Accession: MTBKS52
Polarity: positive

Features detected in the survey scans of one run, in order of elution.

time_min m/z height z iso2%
0.07 128.960 2.6e1 - -
0.07 142.969 1.9e1 - -
0.12 155.009 3.3e1 - -
0.12 154.968 5.1e0 - -
0.13 117.938 1.3e1 - -
0.13 102.953 7.1e0 - -
0.14 117.943 1.5e1 - -
0.14 156.014 7.4e0 - -
0.16 130.974 2.4e1 - -
0.16 158.005 5.5e0 - -
0.17 160.993 8.4e0 - -
0.17 101.973 7.1e0 - -
0.17 100.513 5.1e0 - -
0.18 111.028 7.8e0 - -
0.18 128.038 4.1e0 - -
0.20 115.965 4.7e0 - -
0.22 297.095 4.1e0 - -
0.23 193.931 4.1e0 - -
0.24 135.948 1.2e1 - -
0.25 128.959 2.6e1 - -
0.26 102.096 1.8e1 - -
0.26 118.948 1.3e1 - -
0.28 139.973 1.5e1 - -
0.29 155.010 2.9e1 - -
0.29 149.035 5.1e0 - -
0.29 179.074 5.0e0 - -
0.30 139.030 6.1e0 - -
0.31 186.965 1.8e1 - -
0.33 121.131 4.1e0 - -
0.34 128.954 2.2e1 - -
0.35 102.091 1.5e1 - -
0.35 241.890 9.1e0 - -
0.35 163.950 5.1e0 - -
0.36 145.937 2.1e1 - -
0.37 143.963 2.2e1 - -
0.37 117.943 1.6e1 - -
0.37 139.969 1.5e1 - -
0.38 111.987 5.1e0 - -
0.38 195.923 4.1e0 - -
0.39 135.952 1.4e1 - -
0.41 163.948 7.1e0 - -
0.42 111.027 5.1e0 - -
0.47 107.956 7.1e0 - -
0.47 142.968 1.7e1 - -
0.47 149.959 9.1e0 - -
0.48 102.096 2.4e1 - -
0.49 195.920 5.1e0 - -
0.49 193.922 4.1e0 - -
0.51 139.973 1.5e1 - -
0.52 260.894 5.1e0 - -
0.53 102.016 5.1e0 - -
0.56 101.970 6.1e0 - -
0.56 107.080 6.1e0 - -
0.58 128.960 2.8e1 - -
0.58 102.093 2.5e1 - -
0.58 130.972 2.0e1 - -
0.58 145.938 1.5e1 - -
0.58 220.048 7.1e0 - -
0.59 139.968 1.7e1 - -
0.59 135.951 1.6e1 - -
0.59 182.982 1.1e1 - -
0.59 163.950 8.1e0 - -
0.59 111.030 6.1e0 - -
0.62 182.960 6.1e0 - -
0.63 102.097 1.3e1 - -
0.63 107.960 8.1e0 - -
0.64 142.968 1.9e1 - -
0.67 155.011 2.5e1 - -
0.70 152.039 2.6e1 - -
0.70 153.040 2.3e1 - -
0.70 233.933 1.6e1 - -
0.70 753.878 1.5e1 - -
0.70 203.927 9.3e0 - -
0.70 571.841 9.1e0 - -
0.71 558.850 3.5e1 - -
0.71 528.897 3.5e1 - -
0.71 105.008 2.9e1 - -
0.71 116.991 2.8e1 - -
0.71 529.870 2.6e1 - -
0.71 115.994 2.4e1 - -
0.71 675.822 2.3e1 - -
0.71 149.962 2.3e1 - -
0.71 110.271 2.2e1 - -
0.71 900.807 2.0e1 - -
0.71 584.912 1.6e1 - -
0.72 702.806 4.4e1 - -
0.72 117.954 3.6e1 - -
0.72 327.910 3.3e1 - -
0.72 442.889 3.3e1 - -
0.72 481.859 3.0e1 - -
0.72 224.913 1.6e1 - -
0.72 101.028 1.3e1 - -
0.72 336.928 1.0e1 - -
0.73 498.911 2.9e1 - -
0.85 472.868 3.5e1 - -
0.85 560.188 1.1e1 - -
0.87 177.070 3.3e1 - -
0.87 118.088 2.9e1 - -
0.87 483.978 1.6e1 - -
0.88 252.984 4.2e1 - -
0.89 203.055 3.8e1 - -
0.89 396.984 1.2e1 - -
0.90 166.924 1.9e1 - -
0.93 115.043 2.8e1 - -
0.93 120.070 2.4e1 - -
0.94 432.183 4.2e1 - -
0.94 109.033 4.0e1 - -
0.94 204.096 2.4e1 - -
0.94 143.038 1.7e1 - -
0.94 546.160 1.6e1 - -
0.94 106.057 1.4e1 - -
0.95 414.061 3.1e1 - -
0.95 777.144 2.8e1 - -
0.96 798.149 1.9e1 - -
0.96 799.144 3.5e1 - -
0.96 461.216 3.1e1 - -
0.98 212.853 2.2e1 - -
1.00 229.170 2.4e1 - -
1.00 738.162 2.1e1 - -
1.00 134.052 1.4e1 - -
1.00 592.015 1.4e1 - -
1.00 433.011 1.2e1 - -
1.00 554.089 1.0e1 - -
1.01 554.982 2.2e1 - -
1.01 219.033 1.9e1 - -
1.01 629.962 8.2e0 - -
1.02 396.040 4.2e1 - -
1.02 247.055 3.0e1 - -
1.03 396.054 3.7e1 - -
1.03 277.975 2.7e1 - -
1.04 157.017 1.6e1 - -
1.05 276.006 3.4e1 - -
1.05 476.183 8.1e0 - -
1.06 109.032 5.1e0 - -
1.07 261.058 1.5e1 - -
1.07 349.993 6.1e0 - -
1.07 431.999 1.0e1 - -
1.09 106.057 5.1e0 - -
1.10 531.084 1.5e1 - -
1.10 113.974 1.5e1 - -
1.11 158.962 6.1e0 - -
1.12 141.026 6.4e0 - -
1.12 543.137 2.7e1 - -
1.12 205.964 2.4e1 - -
1.13 322.984 3.2e1 - -
1.13 321.978 2.3e1 - -
1.13 393.999 1.5e1 - -
1.13 467.890 8.8e0 - -
1.13 206.970 5.1e0 - -
1.14 169.021 3.7e1 - -
1.14 247.054 2.3e1 - -
1.14 102.096 1.5e1 - -
1.14 116.072 7.1e0 - -
1.15 171.021 4.1e0 - -
1.16 148.067 3.0e1 - -
1.16 280.955 1.9e1 - -
1.16 229.974 1.6e1 - -
1.17 347.986 5.1e0 - -
1.18 134.051 1.0e1 - -
1.20 325.058 2.8e1 - -
1.21 113.970 2.5e1 - -
1.21 143.040 1.7e1 - -
1.21 102.055 7.1e0 - -
1.22 265.013 7.3e0 - -
1.23 155.005 1.5e1 - -
1.23 143.969 1.1e1 - -
1.23 494.044 7.1e0 - -
1.23 281.057 7.1e0 - -
1.23 138.060 6.1e0 - -
1.24 127.045 1.2e1 - -
1.25 383.096 2.1e1 - -
1.25 101.029 9.8e0 - -
1.25 324.029 5.1e0 - -
1.26 129.020 8.1e0 - -
1.27 175.034 6.0e0 - -
1.29 107.078 1.0e1 - -
1.29 115.046 1.5e1 - -
1.29 145.973 1.2e1 - -
1.30 460.206 3.1e1 - -
1.30 101.023 5.1e0 - -
1.31 189.046 1.9e1 - -
1.31 118.947 6.1e0 - -
1.32 386.036 3.2e1 - -
1.33 136.062 2.8e1 - -
1.34 104.113 3.6e1 - -
1.34 263.026 3.9e1 - -
1.35 167.003 8.3e0 - -
1.35 138.057 4.9e0 - -
1.36 148.072 2.3e1 - -
1.36 305.997 1.4e1 - -
1.37 245.011 1.1e1 - -
1.38 246.991 2.2e1 - -
1.38 118.090 6.1e0 - -
1.40 152.061 1.1e1 - -
1.40 349.962 7.1e0 - -
1.40 145.057 5.1e0 - -
1.40 128.961 1.1e1 - -
1.40 191.025 1.0e1 - -
1.40 286.976 8.1e0 - -
1.41 104.058 3.4e1 - -
